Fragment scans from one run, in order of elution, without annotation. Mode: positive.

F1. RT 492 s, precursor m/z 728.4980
87.041	2
117.089	7
157.103	2
175.133	6
186.123	2
215.144	5
233.172	4
244.166	2
273.188	2
282.192	1
302.712	2
331.231	2
389.254	2
390.251	2
418.297	2
447.296	5
448.302	1
487.322	1
505.337	2
561.363	1
563.379	1
621.419	3
718.010	4
718.508	3
724.604	1
724.958	3
725.051	1
725.474	2
726.016	13
726.442	1
726.523	12
728.497	100

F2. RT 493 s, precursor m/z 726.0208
99.080	10
108.087	11
117.089	68
175.132	34
186.123	24
215.149	20
233.174	20
244.164	26
273.182	20
291.219	12
302.204	11
313.199	12
331.205	9
331.730	12
371.240	10
389.243	14
447.299	20
505.325	17
563.375	35
621.328	11
621.419	21
717.509	26
723.398	39
723.474	13
723.537	27
723.608	28
724.050	13
724.413	15
724.473	45
726.020	100

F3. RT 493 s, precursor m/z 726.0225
87.044	13
99.079	22
101.097	13
117.090	73
175.132	53
186.123	19
204.162	12
215.148	22
233.176	36
244.168	31
273.185	17
292.218	12
302.205	21
302.710	15
331.224	24
389.263	29
390.264	14
447.294	26
506.330	14
561.376	13
563.382	23
593.322	13
621.332	13
621.408	20
717.514	13
718.509	19
722.490	16
722.599	34
723.393	39
723.477	32
723.536	19
723.590	21
724.045	23
724.392	23
724.470	63
726.023	100

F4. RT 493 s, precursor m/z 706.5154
87.040	14
99.081	26
101.095	12
108.083	17
115.074	25
117.090	100
137.105	28
157.119	31
166.127	12
175.132	92
177.021	14
204.154	46
224.171	10
233.174	86
234.175	13
262.196	34
263.207	10
291.213	34
313.013	10
357.256	13
365.086	10
365.136	45
366.145	13
367.274	16
477.211	9
521.177	12
651.338	22
652.340	19
702.421	11
702.952	28
703.456	16
703.529	17
703.638	39
703.956	11
704.536	12
704.635	29

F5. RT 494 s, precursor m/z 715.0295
81.029	12
87.044	23
99.080	47
101.095	14
108.088	13
115.075	35
117.090	97
157.120	48
159.138	32
175.131	83
186.124	100
204.152	15
215.145	62
233.177	38
244.167	55
273.186	32
299.743	13
302.206	26
306.279	17
329.209	13
331.217	28
331.733	14
389.250	33
445.282	15
447.293	43
448.291	14
476.335	14
500.385	17
505.336	74
561.362	16
563.374	31
621.421	13
677.442	15
679.463	33
681.471	14
711.526	14

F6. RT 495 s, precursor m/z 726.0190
115.075	16
117.088	36
175.131	33
186.125	19
215.141	17
233.176	25
244.167	18
262.193	10
273.186	24
302.199	16
313.201	10
331.235	9
360.252	16
360.756	10
371.237	10
389.248	25
447.294	22
505.332	18
563.379	16
621.414	21
622.412	10
667.336	11
679.451	12
717.512	10
718.024	13
721.974	10
722.495	12
723.403	47
723.458	19
723.491	16
723.538	14
723.600	14
724.396	26
724.470	48
726.018	100

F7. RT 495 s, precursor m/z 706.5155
87.042	27
99.079	34
102.101	7
108.085	25
115.075	44
117.091	100
118.094	8
135.100	7
137.106	17
157.121	30
159.139	12
166.130	22
173.116	14
175.134	87
184.075	7
195.150	7
204.155	30
233.146	9
233.175	62
251.186	7
262.195	11
287.035	9
291.216	22
305.045	10
320.246	9
365.135	52
367.269	19
425.306	12
465.344	8
541.403	7
702.968	12
703.464	21
703.529	22
703.643	14
704.521	8
704.636	9

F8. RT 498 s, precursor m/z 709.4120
87.042	6
101.094	3
108.085	7
114.960	2
115.074	3
117.089	12
137.110	3
157.122	2
158.115	2
166.128	5
175.134	7
176.129	3
186.125	2
204.156	3
233.171	3
291.214	2
315.031	2
337.104	16
338.102	3
365.139	23
366.138	5
429.233	2
579.278	3
580.279	2
651.335	6
653.341	5
706.380	2
706.468	5
706.549	3
706.648	3
706.975	3
707.322	2
707.402	38
707.503	10
707.559	2
709.412	100

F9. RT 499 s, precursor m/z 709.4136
87.043	1
89.060	1
115.072	1
117.089	3
133.088	1
137.105	3
166.127	1
175.131	4
177.019	2
204.153	1
215.144	1
242.285	2
291.208	1
320.238	1
337.104	7
338.115	2
365.137	15
366.131	1
394.313	1
452.228	1
523.208	2
551.287	1
577.266	1
579.284	5
580.296	1
605.334	1
651.338	3
653.348	4
654.360	2
706.483	1
706.959	1
707.005	1
707.398	35
707.465	4
707.556	2
709.412	100

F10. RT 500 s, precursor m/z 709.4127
87.042	3
115.075	2
117.092	2
120.086	1
157.121	1
175.133	2
178.027	1
186.124	1
229.144	1
233.173	3
291.221	1
297.018	1
337.106	4
365.135	18
366.138	3
400.311	1
505.185	1
505.284	2
521.196	1
537.067	1
551.277	2
563.373	1
577.252	2
579.282	3
580.281	1
597.306	2
651.335	3
652.334	2
653.346	5
654.366	3
690.477	2
706.950	1
707.401	37
707.512	3
709.413	100

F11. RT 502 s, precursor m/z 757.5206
117.092	7
157.102	1
175.131	6
186.125	3
215.145	6
233.176	2
244.162	3
273.192	1
291.217	2
302.212	2
313.196	1
331.213	2
365.139	5
367.135	1
445.254	1
447.302	2
448.306	1
505.338	3
621.411	3
661.452	1
677.452	1
737.497	1
746.527	2
747.029	2
747.528	2
753.967	1
754.492	2
754.557	1
755.042	19
755.550	16
757.520	100

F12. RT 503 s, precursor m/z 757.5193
81.030	1
99.080	2
117.090	4
157.122	2
175.133	3
186.123	3
215.151	1
233.169	1
244.167	2
255.164	1
273.189	2
291.218	1
302.206	2
331.205	1
331.237	2
337.104	1
360.250	1
365.137	2
389.255	2
418.309	1
447.301	3
505.336	1
506.344	1
563.378	2
619.417	1
621.432	2
622.416	2
679.463	2
737.506	1
746.547	1
747.029	2
747.543	2
754.544	1
755.045	16
755.547	12
757.519	100

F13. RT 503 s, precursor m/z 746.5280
81.031	24
87.041	10
99.079	29
101.094	18
115.073	20
117.090	100
157.103	15
157.122	25
175.132	82
186.126	32
215.145	42
233.174	67
244.167	48
270.710	17
273.187	39
291.218	17
299.735	17
302.212	42
302.714	12
313.200	11
331.228	20
360.244	11
389.250	42
429.284	13
447.293	36
448.297	11
505.337	29
546.365	9
563.376	14
621.423	29
679.459	26
680.455	9
743.184	13
744.843	24

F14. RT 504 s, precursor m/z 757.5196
99.079	1
101.094	1
115.074	1
117.090	4
157.102	1
159.140	1
175.132	4
186.125	3
215.145	4
233.174	2
244.166	3
273.187	3
291.213	1
302.205	3
311.219	1
313.196	1
331.226	3
331.732	1
365.137	1
371.238	1
389.251	1
447.298	3
448.295	1
505.337	2
563.374	2
621.422	3
679.461	1
737.504	1
746.527	2
747.035	2
747.528	1
754.527	1
755.041	16
755.463	1
755.546	14
757.520	100

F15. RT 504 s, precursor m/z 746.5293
81.030	15
87.042	11
99.081	17
101.095	16
115.074	11
117.090	100
118.093	11
157.121	15
159.137	13
175.131	65
186.124	39
215.146	59
233.175	33
244.165	54
262.197	11
273.188	51
291.221	17
299.738	10
302.210	27
302.709	18
331.217	18
349.260	11
360.247	14
389.252	35
407.307	13
447.295	47
487.329	13
504.321	11
505.335	32
563.378	34
621.418	28
622.419	14
679.452	18
737.506	10
744.512	16
744.848	42

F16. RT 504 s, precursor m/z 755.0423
99.080	13
101.093	8
115.074	14
117.090	43
175.132	21
186.126	14
215.144	26
233.177	15
244.164	16
273.182	10
291.219	8
302.208	14
302.710	13
331.224	17
360.244	7
365.138	10
389.247	19
418.282	7
447.298	27
503.320	10
505.330	28
506.351	7
563.343	11
563.380	21
621.417	21
679.467	19
737.500	12
738.518	8
746.529	15
747.025	10
747.532	13
752.550	8
753.080	8
753.535	11
755.043	100

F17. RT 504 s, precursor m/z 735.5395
77.057	8
87.044	22
99.078	24
101.097	26
108.084	34
115.074	22
117.091	89
137.106	35
146.113	10
157.120	33
166.128	28
174.123	7
175.133	86
176.135	8
195.147	26
204.154	43
224.167	9
233.175	85
234.180	12
244.165	9
255.157	7
262.199	20
291.216	53
332.218	8
349.255	9
365.151	7
425.307	8
467.303	10
494.864	7
541.390	8
563.376	8
570.476	27
571.474	12
657.495	10
732.485	11
733.540	100

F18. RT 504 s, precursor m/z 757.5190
81.030	1
101.094	1
115.074	1
117.091	4
157.101	1
157.124	1
175.132	2
186.123	2
215.145	3
233.174	2
244.165	4
273.185	3
302.207	2
331.225	2
360.252	1
389.257	2
389.778	1
390.261	1
447.294	1
503.310	1
505.333	1
563.375	3
564.379	1
621.420	2
679.468	2
680.462	1
737.507	1
746.534	3
747.033	2
747.523	1
754.023	1
754.494	1
755.042	18
755.546	14
755.962	1
757.519	100

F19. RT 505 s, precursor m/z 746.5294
81.030	31
87.042	28
99.079	41
101.095	31
115.075	38
117.090	100
118.091	10
157.102	36
175.133	76
185.116	13
186.124	72
215.145	43
233.176	34
244.166	56
262.193	12
273.187	50
291.217	13
302.210	30
302.706	16
313.200	16
331.223	17
371.237	12
389.253	29
408.302	9
447.293	39
487.322	10
503.320	13
505.338	32
563.378	39
564.378	13
621.421	29
622.420	20
679.453	21
737.513	24
743.526	10
744.841	34

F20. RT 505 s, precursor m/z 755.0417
81.029	9
99.079	7
115.074	15
117.091	38
157.105	7
175.131	31
186.122	14
215.148	18
233.175	11
244.167	17
255.153	7
273.183	14
291.214	6
302.210	13
302.709	7
331.223	11
360.253	9
360.749	7
389.252	12
447.296	19
448.287	6
505.335	14
561.368	6
563.374	27
621.416	12
679.453	14
680.481	6
737.495	11
746.529	9
747.033	9
747.521	11
752.546	7
753.075	8
753.517	8
755.041	100

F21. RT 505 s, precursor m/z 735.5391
81.032	8
87.042	24
99.080	22
101.096	34
102.097	9
108.085	45
115.074	33
117.091	80
118.093	14
137.105	18
157.121	31
159.143	10
166.132	17
175.132	100
176.139	10
195.146	10
204.155	40
215.152	8
231.157	13
233.177	84
234.182	17
262.195	18
267.174	9
271.155	10
291.218	44
292.220	8
349.256	13
371.238	10
425.319	10
467.315	7
483.351	12
496.346	6
541.401	13
563.375	7
570.477	23
733.546	38

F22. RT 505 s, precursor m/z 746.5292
81.030	17
87.043	11
99.079	28
101.095	22
115.074	51
117.090	100
137.105	11
157.122	20
159.138	19
175.132	65
185.118	19
186.125	77
215.145	61
233.173	42
244.167	54
262.197	12
273.190	47
291.218	18
293.205	10
302.206	31
302.709	17
331.228	25
360.251	14
389.253	30
447.294	31
505.335	31
506.340	11
561.356	11
563.375	25
564.375	11
621.418	25
679.462	33
680.463	11
737.504	30
744.844	23
746.533	13

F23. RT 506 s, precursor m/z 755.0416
99.078	10
101.092	9
115.075	14
117.090	32
118.093	6
157.123	11
175.131	18
215.146	15
233.176	12
244.166	16
273.185	18
299.728	7
302.208	10
331.220	10
360.252	6
365.132	8
389.254	29
447.296	20
505.334	26
563.376	22
564.376	7
603.404	7
621.416	17
622.425	9
679.460	16
680.463	10
737.513	10
738.512	6
744.054	7
746.534	6
747.023	12
747.527	7
752.566	8
753.085	9
753.481	8
755.041	100

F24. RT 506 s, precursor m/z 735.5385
87.043	39
99.080	42
101.095	14
108.084	42
115.074	46
117.090	100
118.095	11
137.107	11
157.124	16
159.135	23
166.129	41
173.118	13
175.131	77
176.140	9
177.122	9
186.126	13
195.152	15
204.152	47
215.163	9
233.174	57
262.199	25
286.858	11
289.196	10
291.219	33
291.720	11
337.110	18
349.275	12
349.753	8
447.295	13
465.332	11
483.347	9
541.396	9
554.364	9
679.451	12
733.481	19
733.544	26

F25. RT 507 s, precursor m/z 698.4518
81.029	5
87.043	32
88.049	3
200.121	2
203.123	5
229.140	6
233.171	3
243.124	2
261.170	4
274.848	2
287.186	5
316.203	5
343.194	3
417.241	3
424.175	3
457.276	5
495.406	2
531.313	2
563.425	2
641.506	3
675.445	3
695.435	2
695.533	6
695.584	3
695.976	26
696.471	18
696.562	4
696.775	2
698.451	100

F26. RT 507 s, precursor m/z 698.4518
81.033	2
87.043	22
89.058	3
117.087	2
119.082	2
145.083	3
149.062	2
200.120	7
201.128	2
203.129	5
215.139	2
258.161	3
287.186	3
337.100	4
342.256	3
401.360	2
417.243	3
469.299	3
475.280	2
540.471	3
558.301	2
665.603	3
675.957	4
676.456	5
695.481	3
695.531	3
695.658	2
695.971	25
696.409	3
696.475	18
698.457	100

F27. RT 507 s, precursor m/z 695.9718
87.043	100
101.068	6
115.073	8
117.089	12
175.134	8
203.124	8
229.140	22
233.178	19
258.157	7
261.169	9
287.180	10
377.228	7
399.257	7
429.275	8
444.797	8
483.395	10
531.317	6
646.443	8
675.444	14
679.459	7
692.470	7
692.958	7
693.496	41
694.001	11
695.974	89

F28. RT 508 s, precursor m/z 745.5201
87.042	44
99.079	22
101.095	22
115.073	63
117.090	100
157.120	35
175.132	79
176.135	19
185.117	55
186.123	72
214.138	54
215.146	62
233.175	26
243.156	28
244.166	50
255.156	19
273.189	78
302.211	56
302.715	24
313.205	22
331.223	27
389.259	27
390.260	19
445.275	19
447.298	52
505.330	24
561.358	30
563.372	33
621.418	35
622.419	20
679.457	33
737.499	53
742.505	63
742.996	59
743.509	53
745.512	78

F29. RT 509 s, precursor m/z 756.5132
87.043	3
115.074	5
117.088	7
157.104	5
175.134	6
186.124	5
213.106	3
214.143	3
215.159	4
233.183	4
235.164	2
243.157	7
244.162	5
272.178	5
273.184	8
302.205	5
331.727	3
365.133	5
389.267	8
429.290	3
447.297	8
505.347	3
563.383	8
609.344	3
621.430	4
679.464	5
737.498	5
737.660	3
746.534	7
752.563	4
753.508	4
753.567	4
754.036	8
754.543	15
754.656	3
756.509	100

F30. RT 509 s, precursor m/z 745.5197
81.028	20
99.078	9
115.075	30
117.091	27
157.122	10
175.132	41
176.141	10
185.120	15
186.122	22
214.139	25
215.146	27
233.174	13
243.160	16
244.160	21
272.181	16
273.190	12
302.211	15
387.237	14
389.243	18
438.293	11
447.290	17
503.316	10
505.334	10
561.359	12
563.378	20
619.399	11
677.445	17
679.473	14
735.504	9
737.509	13
742.497	89
742.999	100
743.496	61
743.853	13
744.008	15
745.520	56

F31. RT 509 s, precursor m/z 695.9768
81.029	20
87.042	100
101.094	15
117.090	16
145.085	15
172.094	16
229.147	14
233.174	10
258.159	15
258.236	8
270.152	11
346.230	9
371.231	11
374.744	12
399.228	9
590.386	10
592.364	12
648.463	10
661.806	11
675.454	25
692.467	9
693.374	9
693.515	39
693.999	10
695.971	99

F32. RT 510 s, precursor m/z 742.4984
87.043	12
99.079	17
115.075	13
117.091	27
175.127	7
185.113	7
186.122	11
197.116	8
200.120	8
203.127	7
215.145	9
229.144	10
233.171	10
244.168	11
272.179	7
301.201	6
308.298	6
331.218	6
389.251	6
409.272	7
429.369	8
438.288	6
445.277	9
447.291	9
503.320	6
505.337	6
525.853	8
561.357	6
621.418	6
719.496	6
738.506	7
739.478	10
739.561	7
740.017	30
740.528	32
742.494	100

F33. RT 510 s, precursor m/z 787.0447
87.042	5
115.074	3
117.091	6
175.133	4
184.075	3
215.132	3
222.136	3
233.078	4
233.171	4
273.191	3
287.168	3
291.219	4
309.722	4
331.208	4
380.172	4
389.251	5
397.202	3
445.243	3
451.332	4
563.388	4
578.334	3
621.427	3
622.426	4
622.533	3
757.513	5
783.297	3
783.562	12
784.052	12
784.488	3
784.554	21
785.068	8
787.040	100

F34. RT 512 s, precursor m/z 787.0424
81.031	3
117.090	7
118.095	2
175.133	3
186.123	4
215.145	5
233.173	2
244.171	5
260.237	7
261.239	2
273.163	2
302.716	2
331.227	2
360.250	2
371.248	2
389.247	2
447.300	3
487.320	2
505.342	4
563.368	3
588.537	2
589.527	2
606.550	4
621.404	2
737.493	2
750.589	6
775.571	2
776.065	2
783.508	2
783.599	3
784.059	17
784.561	18
785.061	6
785.472	2
785.520	4
787.043	100

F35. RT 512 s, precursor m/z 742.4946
81.032	7
87.042	5
99.081	6
117.089	15
175.133	6
185.118	4
186.126	10
215.164	10
244.166	6
258.164	5
273.186	8
313.201	7
351.230	6
371.232	7
407.300	6
429.371	4
447.298	9
503.325	4
505.335	9
554.368	5
563.377	6
621.420	9
677.437	5
679.474	7
690.474	4
719.488	8
719.991	12
737.494	8
739.009	4
739.553	6
740.016	17
740.528	20
742.497	100

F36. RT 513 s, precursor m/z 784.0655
81.030	9
99.080	8
117.091	25
145.102	7
157.122	7
175.133	14
186.124	9
215.144	6
233.174	8
243.211	12
244.166	14
260.237	26
261.239	11
291.217	7
371.239	8
389.251	16
445.271	6
447.294	15
505.335	19
563.373	15
570.522	11
571.532	8
588.540	25
589.542	11
606.553	12
621.412	14
622.418	9
679.457	11
737.515	9
750.590	32
751.589	9
775.553	13
780.447	7
781.584	38
782.084	8
784.065	100

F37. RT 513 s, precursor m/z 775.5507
81.029	14
99.080	35
101.095	19
115.075	35
117.090	100
118.096	10
157.102	24
157.120	17
175.133	49
176.137	12
184.073	37
186.125	36
215.144	40
233.176	54
234.175	13
235.159	11
244.167	50
273.186	46
291.217	20
302.209	41
302.712	16
331.227	18
331.723	12
360.248	10
360.756	10
371.236	11
389.254	23
447.289	29
505.335	44
563.375	29
621.419	30
679.464	19
680.461	16
737.502	23
738.512	11
756.552	15

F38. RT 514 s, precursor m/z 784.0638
81.030	10
87.046	9
99.079	7
115.078	9
117.088	33
175.133	16
186.125	12
215.150	10
233.172	18
244.167	18
260.237	22
273.187	15
291.216	9
302.209	18
328.324	7
331.210	8
331.230	8
337.099	7
360.250	9
389.248	14
418.297	7
447.295	19
505.331	12
563.374	7
563.399	7
564.378	8
588.534	13
621.418	21
679.460	15
737.501	17
750.586	15
775.546	18
780.467	14
781.578	21
782.089	16
784.063	100

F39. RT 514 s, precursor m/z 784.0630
99.079	9
101.093	6
117.090	28
175.133	14
186.123	11
215.147	10
233.174	22
244.165	19
273.186	10
302.208	11
313.199	10
331.223	8
331.733	7
365.132	7
389.248	19
390.261	8
447.288	27
505.331	17
506.336	7
563.377	19
564.382	9
621.415	23
622.430	8
679.461	15
680.461	11
737.495	22
775.551	8
776.044	16
776.553	10
777.043	7
781.577	9
782.084	10
784.063	100

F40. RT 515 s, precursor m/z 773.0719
81.030	24
87.043	25
99.079	35
101.095	25
108.087	10
117.090	100
157.107	15
157.120	18
159.139	15
175.132	90
176.137	12
184.073	27
186.124	62
206.139	11
215.144	58
233.174	40
235.164	11
244.166	55
273.188	69
291.214	26
299.731	11
302.209	53
313.194	10
331.232	23
389.256	30
445.269	10
447.296	39
503.316	10
505.333	50
506.342	13
563.374	39
621.419	43
622.427	14
679.461	34
680.465	13
737.492	20

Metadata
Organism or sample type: Homo sapiens
MS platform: maXis
This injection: material: feces
Study: Danone fermentation study
Repository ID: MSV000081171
